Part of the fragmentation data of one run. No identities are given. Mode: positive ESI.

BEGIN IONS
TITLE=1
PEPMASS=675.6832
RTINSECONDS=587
321.3149 7
338.3430 34
360.3547 5
640.6285 39
658.6488 100
675.6769 25
END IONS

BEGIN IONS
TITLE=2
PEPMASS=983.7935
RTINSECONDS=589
59.0622 3
898.6976 16
901.7142 4
923.6557 1
923.7081 7
925.7233 4
939.6969 1
966.7507 2
974.7433 1
983.7839 100
END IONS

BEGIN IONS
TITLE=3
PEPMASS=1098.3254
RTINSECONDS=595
59.0646 1
1098.3307 100
END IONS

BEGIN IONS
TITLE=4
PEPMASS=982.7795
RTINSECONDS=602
102.1281 17
103.1309 4
635.5091 4
637.5206 20
695.5062 3
900.7142 22
914.7327 2
965.7404 15
976.7474 5
982.7786 100
END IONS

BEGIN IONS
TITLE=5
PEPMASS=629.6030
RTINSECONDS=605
212.1091 3
262.2569 4
263.2611 18
264.2744 2
265.1917 4
265.2697 4
384.3204 3
411.3549 4
412.3560 4
629.6055 100
END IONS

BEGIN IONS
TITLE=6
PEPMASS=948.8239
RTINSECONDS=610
313.2525 9
599.5010 20
601.5176 100
603.5293 16
625.5146 10
626.5184 9
627.5264 14
649.5167 78
651.5339 80
931.7729 89
END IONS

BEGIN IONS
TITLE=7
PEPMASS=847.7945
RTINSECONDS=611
548.4769 23
549.4893 35
550.4922 61
552.5078 31
573.4888 53
574.4922 100
575.5042 36
576.5074 73
602.5238 18
830.7331 26
END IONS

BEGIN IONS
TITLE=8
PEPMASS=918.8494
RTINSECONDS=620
88.1133 51
612.8869 2
613.8918 22
614.8975 6
915.9136 2
918.8469 100
END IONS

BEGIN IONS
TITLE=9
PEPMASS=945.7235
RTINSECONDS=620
88.1132 48
89.1164 5
945.7303 100
END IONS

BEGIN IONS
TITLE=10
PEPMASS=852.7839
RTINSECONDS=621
551.4939 8
552.4938 11
553.5019 10
554.5134 6
577.5104 15
578.5118 20
579.5181 18
580.5282 8
581.5314 5
852.7820 100
END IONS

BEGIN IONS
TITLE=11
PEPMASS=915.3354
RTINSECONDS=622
609.8647 5
610.8726 47
611.8794 50
612.8854 33
613.8917 12
614.8970 2
915.3327 100
END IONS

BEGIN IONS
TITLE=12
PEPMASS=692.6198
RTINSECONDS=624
176.1522 4
244.2187 5
260.2456 4
369.3509 34
370.3549 98
371.3598 100
372.3614 45
373.3630 13
675.5890 7
692.6196 82
END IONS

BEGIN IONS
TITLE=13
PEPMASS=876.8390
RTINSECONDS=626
575.5017 18
576.5079 38
577.5164 100
578.5231 36
579.5261 39
601.5189 10
602.5233 40
603.5309 81
605.5416 7
859.7700 17
END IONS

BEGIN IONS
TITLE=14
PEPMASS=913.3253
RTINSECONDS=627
591.5348 3
592.5367 1
607.8503 2
608.8613 26
609.8676 29
610.8737 25
611.8799 16
612.8859 11
613.8905 4
913.3217 100
END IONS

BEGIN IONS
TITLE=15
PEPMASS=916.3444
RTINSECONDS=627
610.8727 6
611.8784 55
612.8854 52
613.8911 21
614.8945 3
916.3392 100
END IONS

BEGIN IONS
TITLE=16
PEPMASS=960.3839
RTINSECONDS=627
59.0646 2
88.1138 2
102.1287 2
611.8810 7
612.8834 12
613.8926 8
654.6112 2
655.6114 5
655.6308 5
960.3925 100
END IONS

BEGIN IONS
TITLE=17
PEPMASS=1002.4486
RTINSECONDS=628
102.1280 18
103.1318 1
651.5227 2
653.5499 5
655.5754 2
657.5660 1
703.5594 3
917.7615 2
985.8215 8
1002.4465 100
END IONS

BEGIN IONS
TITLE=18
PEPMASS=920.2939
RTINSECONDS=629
612.8856 3
613.8926 26
614.8969 67
615.8961 100
616.9005 6
903.3375 3
905.7621 11
920.2834 34
END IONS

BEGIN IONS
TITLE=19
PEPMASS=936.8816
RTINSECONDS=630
264.2694 11
614.6241 7
632.6350 100
936.8778 26
END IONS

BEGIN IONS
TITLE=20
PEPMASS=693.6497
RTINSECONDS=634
369.3525 28
370.3558 87
371.3592 100
372.3622 43
676.6000 4
END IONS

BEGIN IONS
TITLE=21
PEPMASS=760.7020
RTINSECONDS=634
88.0775 10
88.1128 97
184.0722 100
185.0744 3
758.1539 4
760.7003 95
END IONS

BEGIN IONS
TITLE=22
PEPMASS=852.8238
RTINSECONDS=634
550.4922 6
551.5007 22
552.5082 46
553.5109 46
577.5188 25
578.5234 73
579.5266 100
580.5411 4
581.5415 4
END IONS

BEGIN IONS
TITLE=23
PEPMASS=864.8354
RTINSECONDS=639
551.5029 9
563.5045 36
565.5189 91
577.5190 88
579.5345 12
591.5350 100
593.5499 4
605.5515 23
847.7772 3
END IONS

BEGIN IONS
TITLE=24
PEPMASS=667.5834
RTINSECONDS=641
147.1169 4
161.1327 5
243.2111 3
369.3513 79
370.3551 100
END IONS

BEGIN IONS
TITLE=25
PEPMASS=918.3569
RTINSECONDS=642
612.8878 6
613.8912 69
614.8942 7
618.5540 3
918.3530 100
END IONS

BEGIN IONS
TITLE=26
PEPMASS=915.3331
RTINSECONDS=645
609.8641 3
609.8884 1
610.8755 28
611.8821 29
612.8858 18
613.8907 7
614.8963 1
915.3333 100
END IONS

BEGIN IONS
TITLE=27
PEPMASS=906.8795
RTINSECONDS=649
577.5190 34
578.5240 10
603.5350 25
604.5387 80
605.5435 100
606.5540 67
607.5591 97
608.5696 27
609.5723 29
633.5774 35
END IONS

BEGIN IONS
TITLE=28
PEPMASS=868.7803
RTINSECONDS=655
579.5339 27
580.5379 89
581.5411 100
END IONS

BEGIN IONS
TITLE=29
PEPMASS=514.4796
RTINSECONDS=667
88.1121 94
116.1418 10
134.0898 8
301.1300 5
328.2071 6
329.2073 8
413.2680 21
413.2873 5
497.3880 6
514.4796 100
END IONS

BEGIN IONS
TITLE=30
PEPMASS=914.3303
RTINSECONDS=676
608.8569 2
609.8733 23
610.8727 27
611.8785 21
612.8882 13
613.8942 4
657.5926 1
832.5847 4
897.6035 2
914.3318 100
END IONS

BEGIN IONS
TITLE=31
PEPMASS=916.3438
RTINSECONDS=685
610.8721 3
611.8791 39
612.8857 34
613.8913 13
614.8970 2
916.3411 100
END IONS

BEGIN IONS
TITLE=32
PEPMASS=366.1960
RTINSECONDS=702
88.1129 60
201.0463 11
279.0936 100
366.1995 33
END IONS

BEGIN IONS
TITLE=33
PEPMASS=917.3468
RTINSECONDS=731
611.8809 4
612.8857 49
613.8932 27
614.8954 2
917.3484 100
END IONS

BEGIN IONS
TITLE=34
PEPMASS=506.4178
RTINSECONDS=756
88.1124 30
102.1282 8
116.1429 100
506.4219 67
END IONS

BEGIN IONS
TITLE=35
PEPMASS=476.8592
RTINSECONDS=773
263.0182 45
269.0381 46
347.9987 78
356.9213 79
398.8356 56
416.8912 64
416.9037 71
416.9585 100
416.9862 93
432.9708 73
END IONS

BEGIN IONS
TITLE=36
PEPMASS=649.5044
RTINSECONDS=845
88.1127 15
562.4031 100
END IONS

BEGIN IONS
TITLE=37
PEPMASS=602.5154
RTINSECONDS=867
88.1126 48
133.0864 2
177.1124 1
212.1171 9
385.3193 1
416.2615 4
417.2610 8
567.4431 3
602.5139 100
END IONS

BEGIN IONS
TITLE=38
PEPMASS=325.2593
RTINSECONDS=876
84.0808 4
88.1127 100
196.1413 4
208.1678 7
223.1081 11
238.1553 14
242.1863 13
264.9912 14
308.2574 4
325.2635 75
END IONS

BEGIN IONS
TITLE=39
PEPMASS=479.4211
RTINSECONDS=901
88.1131 100
89.1161 23
END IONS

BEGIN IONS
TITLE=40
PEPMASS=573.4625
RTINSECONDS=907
59.0624 17
356.2957 2
415.2683 4
453.1838 2
513.1816 3
513.2128 1
513.2420 3
538.4865 3
556.4261 5
573.4651 100
END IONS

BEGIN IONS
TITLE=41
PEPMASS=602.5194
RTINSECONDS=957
88.1126 53
212.1176 10
415.2514 3
416.2610 4
417.2602 9
525.2199 2
537.2552 2
585.4211 2
585.4517 4
602.5154 100
END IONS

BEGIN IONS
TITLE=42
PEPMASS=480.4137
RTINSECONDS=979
88.1126 100
89.1157 37
90.1190 3
END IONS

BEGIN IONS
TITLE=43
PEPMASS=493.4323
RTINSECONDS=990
102.1281 100
103.1313 27
END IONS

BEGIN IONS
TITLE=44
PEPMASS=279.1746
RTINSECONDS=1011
88.1128 9
98.9758 100
149.0225 31
158.9948 8
159.0323 83
201.0458 11
205.0860 3
219.0537 19
219.0900 22
END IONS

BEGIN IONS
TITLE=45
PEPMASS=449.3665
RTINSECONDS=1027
59.0625 100
102.1274 4
END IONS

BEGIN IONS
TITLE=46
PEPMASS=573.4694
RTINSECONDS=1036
59.0621 15
88.1126 2
384.3153 1
413.2724 2
415.2746 3
453.1821 3
513.2212 2
513.2736 4
538.4861 2
573.4650 100
END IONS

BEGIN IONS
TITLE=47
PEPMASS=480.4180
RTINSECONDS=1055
88.1126 100
89.1158 38
90.1192 4
END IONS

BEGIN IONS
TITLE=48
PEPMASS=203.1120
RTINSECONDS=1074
82.9985 100
101.0081 78
111.0037 5
142.9353 4
143.0186 13
143.0341 5
143.0545 100
161.0638 7
161.9611 3
203.1130 40
END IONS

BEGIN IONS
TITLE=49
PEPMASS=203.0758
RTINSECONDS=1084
82.9980 82
101.0080 76
101.9827 4
102.0938 5
125.0446 3
143.0174 15
143.0540 100
186.1144 6
END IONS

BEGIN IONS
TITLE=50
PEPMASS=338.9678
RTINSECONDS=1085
98.9748 34
158.9961 53
159.0307 27
174.9378 17
180.9783 10
218.9194 11
219.0163 23
219.0537 27
256.9644 73
338.9685 100
END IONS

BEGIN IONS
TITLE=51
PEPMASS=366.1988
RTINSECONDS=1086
88.1123 41
181.0574 4
201.0473 12
279.0924 100
282.1780 4
283.1814 5
306.1513 4
306.1634 4
324.1886 7
366.1999 42
END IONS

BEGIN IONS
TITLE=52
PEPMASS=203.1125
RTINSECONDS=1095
82.9986 100
101.0084 75
111.0038 4
143.0191 14
143.0553 95
161.0648 7
203.1124 35
END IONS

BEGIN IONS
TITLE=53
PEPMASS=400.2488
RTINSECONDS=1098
88.1130 100
180.9754 6
256.9632 11
257.9672 15
338.9646 19
339.9709 43
340.0089 5
383.3129 4
400.2486 66
END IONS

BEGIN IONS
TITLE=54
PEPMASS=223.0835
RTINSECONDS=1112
101.0086 9
102.9683 100
145.0545 9
149.0234 93
162.9301 9
162.9895 13
163.0251 50
177.0532 40
181.0950 15
207.0314 8
END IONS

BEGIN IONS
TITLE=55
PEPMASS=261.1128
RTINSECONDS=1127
98.9756 100
99.9787 23
140.0018 28
141.0029 22
141.0395 25
158.9963 10
159.0318 27
160.0360 22
200.9714 13
201.0609 25
END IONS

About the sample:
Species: Rattus norvegicus
Method: RP LC-QTOF
Treatment: 8 weeks exercise training
Strain: high responder to training (HRT)
Time: 106 week of age
Sex: Female
Material: plasma
Dataset: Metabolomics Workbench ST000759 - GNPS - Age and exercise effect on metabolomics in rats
